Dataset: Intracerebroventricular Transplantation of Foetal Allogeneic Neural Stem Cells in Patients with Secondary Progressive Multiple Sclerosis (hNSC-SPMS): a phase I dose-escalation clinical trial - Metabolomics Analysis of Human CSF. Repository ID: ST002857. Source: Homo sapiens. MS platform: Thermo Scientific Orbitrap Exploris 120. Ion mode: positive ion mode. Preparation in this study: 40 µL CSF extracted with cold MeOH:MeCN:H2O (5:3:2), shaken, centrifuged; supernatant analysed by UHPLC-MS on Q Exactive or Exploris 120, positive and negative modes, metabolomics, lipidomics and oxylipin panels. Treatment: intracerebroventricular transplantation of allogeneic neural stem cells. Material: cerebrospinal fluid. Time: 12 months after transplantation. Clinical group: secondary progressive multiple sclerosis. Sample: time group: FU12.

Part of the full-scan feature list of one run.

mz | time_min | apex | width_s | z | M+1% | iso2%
955.3341 | 3.93 | 1.6e5 | 5 | - | - | -
94.5469 | 3.93 | 1.2e5 | 5 | - | - | -
110.5416 | 3.93 | 1.1e5 | 11 | - | - | -
955.4060 | 3.93 | 2.0e5 | 2 | - | - | -
953.9073 | 3.93 | 1.6e5 | 2 | - | - | -
834.8570 | 3.93 | 1.4e5 | 3 | - | - | -
83.0376 | 3.93 | 9.1e4 | 12 | - | - | -
785.9838 | 3.94 | 1.8e5 | 2 | - | - | -
953.8350 | 3.94 | 8.3e4 | 2 | - | - | -
707.1693 | 3.94 | 7.6e4 | 3 | - | - | -
611.1687 | 3.94 | 1.1e5 | 10 | - | - | -
114.0216 | 3.94 | 8.6e4 | 5 | - | - | -
785.7465 | 3.95 | 1.3e5 | 2 | - | - | -
954.0488 | 3.95 | 1.3e5 | 2 | - | - | -
70.0126 | 3.95 | 9.2e4 | 4 | - | - | -
92.5036 | 3.95 | 8.2e4 | 2 | - | - | -
98.0160 | 3.95 | 1.3e5 | 2 | - | - | -
95.0031 | 3.95 | 1.1e5 | 3 | - | - | -
139.0410 | 3.95 | 9.6e4 | 2 | - | - | -
575.1057 | 3.96 | 1.2e5 | 7 | - | - | -
890.3117 | 3.96 | 1.9e5 | 2 | - | - | -
835.9824 | 3.96 | 1.8e5 | 2 | - | - | -
890.3791 | 3.96 | 1.2e5 | 3 | - | - | -
167.9864 | 3.96 | 7.1e4 | 3 | - | - | -
834.7938 | 3.97 | 1.8e5 | 2 | - | - | -
411.0939 | 3.97 | 9.4e4 | 3 | - | - | -
415.0369 | 3.97 | 7.8e4 | 4 | - | - | -
115.5167 | 3.97 | 6.9e4 | 5 | - | - | -
891.9808 | 3.97 | 9.8e4 | 2 | - | - | -
103.0088 | 3.97 | 7.0e4 | 14 | - | - | -
247.9433 | 3.97 | 7.5e4 | 7 | - | - | -
105.9538 | 3.97 | 7.3e4 | 1 | - | - | -
297.0370 | 3.97 | 7.2e4 | 6 | - | - | -
562.1294 | 3.97 | 6.8e4 | 8 | - | - | -
83.0388 | 3.97 | 4.9e4 | 3 | - | - | -
830.4774 | 3.98 | 9.6e4 | 2 | - | - | -
224.9918 | 3.98 | 5.6e4 | 8 | - | - | -
131.0218 | 3.98 | 5.5e4 | 4 | - | - | -
251.2006 | 3.98 | 5.3e4 | 2 | - | - | -
891.4465 | 3.98 | 1.7e5 | 3 | - | - | -
119.0295 | 3.98 | 1.5e5 | 3 | - | - | -
631.1928 | 3.98 | 8.1e4 | 13 | - | - | -
102.0096 | 3.99 | 1.6e5 | 10 | - | - | -
123.0405 | 3.99 | 8.8e4 | 14 | - | - | -
501.0867 | 3.99 | 8.0e4 | 2 | - | - | -
127.9723 | 3.99 | 7.3e4 | 7 | - | - | -
557.1733 | 3.99 | 6.9e4 | 28 | - | - | -
537.1668 | 3.99 | 5.5e4 | 11 | - | - | -
954.1925 | 3.99 | 1.7e5 | 1 | - | - | -
103.0110 | 3.99 | 5.9e4 | 3 | - | - | -
101.0116 | 4.00 | 8.0e4 | 4 | - | - | -
953.9781 | 4.00 | 1.3e5 | 2 | - | - | -
954.2625 | 4.00 | 7.2e4 | 3 | - | - | -
104.0084 | 4.00 | 6.7e4 | 6 | - | - | -
340.2847 | 4.00 | 6.6e4 | 5 | - | - | -
141.9950 | 4.00 | 5.6e4 | 9 | - | - | -
122.0194 | 4.01 | 4.9e4 | 3 | - | - | -
954.1227 | 4.01 | 1.1e5 | 3 | - | - | -
139.0410 | 4.01 | 7.8e4 | 2 | - | - | -
78.9990 | 4.01 | 7.8e4 | 1 | - | - | -
535.1705 | 4.01 | 7.1e4 | 15 | - | - | -
93.0042 | 4.01 | 1.9e5 | 18 | - | - | -
91.0276 | 4.01 | 8.7e4 | 25 | - | - | -
704.2118 | 4.02 | 5.0e4 | 29 | - | - | -
113.5175 | 4.03 | 1.9e5 | 16 | - | - | -
955.1934 | 4.03 | 9.3e4 | 3 | - | - | -
501.0867 | 4.03 | 6.1e4 | 3 | - | - | -
92.5036 | 4.03 | 5.9e4 | 4 | - | - | -
125.5356 | 4.04 | 6.9e4 | 2 | - | - | -
221.0346 | 4.04 | 8.7e4 | 10 | - | - | -
161.9695 | 4.04 | 5.3e4 | 3 | - | - | -
538.1501 | 4.05 | 9.4e4 | 25 | - | - | -
891.6465 | 4.05 | 4.3e4 | 2 | - | - | -
707.1696 | 4.06 | 4.3e4 | 4 | - | - | -
147.9705 | 4.06 | 8.6e4 | 9 | - | - | -
99.5143 | 4.06 | 7.6e4 | 1 | - | - | -
78.9990 | 4.06 | 5.7e4 | 2 | - | - | -
356.0691 | 4.07 | 7.1e4 | 4 | - | - | -
343.2480 | 4.07 | 4.6e4 | 38 | - | - | -
117.0246 | 4.07 | 4.5e4 | 2 | - | - | -
145.0353 | 4.08 | 2.6e5 | 29 | - | - | -
612.1686 | 4.08 | 4.7e4 | 24 | - | - | -
114.0216 | 4.08 | 5.6e4 | 3 | - | - | -
142.9609 | 4.08 | 5.3e4 | 4 | - | - | -
101.0107 | 4.08 | 5.1e4 | 8 | - | - | -
236.9387 | 4.09 | 5.8e4 | 4 | - | - | -
200.9911 | 4.09 | 4.9e4 | 4 | - | - | -
299.9127 | 4.09 | 4.7e4 | 19 | - | - | -
102.5529 | 4.09 | 4.6e4 | 10 | - | - | -
304.8916 | 4.09 | 1.1e5 | 1 | - | - | -
169.9773 | 4.09 | 1.1e5 | 20 | - | - | -
173.9886 | 4.09 | 7.4e4 | 15 | - | - | -
242.9825 | 4.09 | 7.3e4 | 16 | - | - | -
101.0118 | 4.10 | 4.7e4 | 8 | - | - | -
68.9935 | 4.10 | 4.5e5 | 9 | - | - | -
119.0294 | 4.10 | 1.1e5 | 2 | - | - | -
119.0294 | 4.12 | 7.4e4 | 2 | - | - | -
91.0087 | 4.12 | 5.0e4 | 9 | - | - | -
83.0388 | 4.12 | 4.7e4 | 3 | - | - | -
199.9879 | 4.12 | 8.2e5 | 24 | 1 | 5 | 6
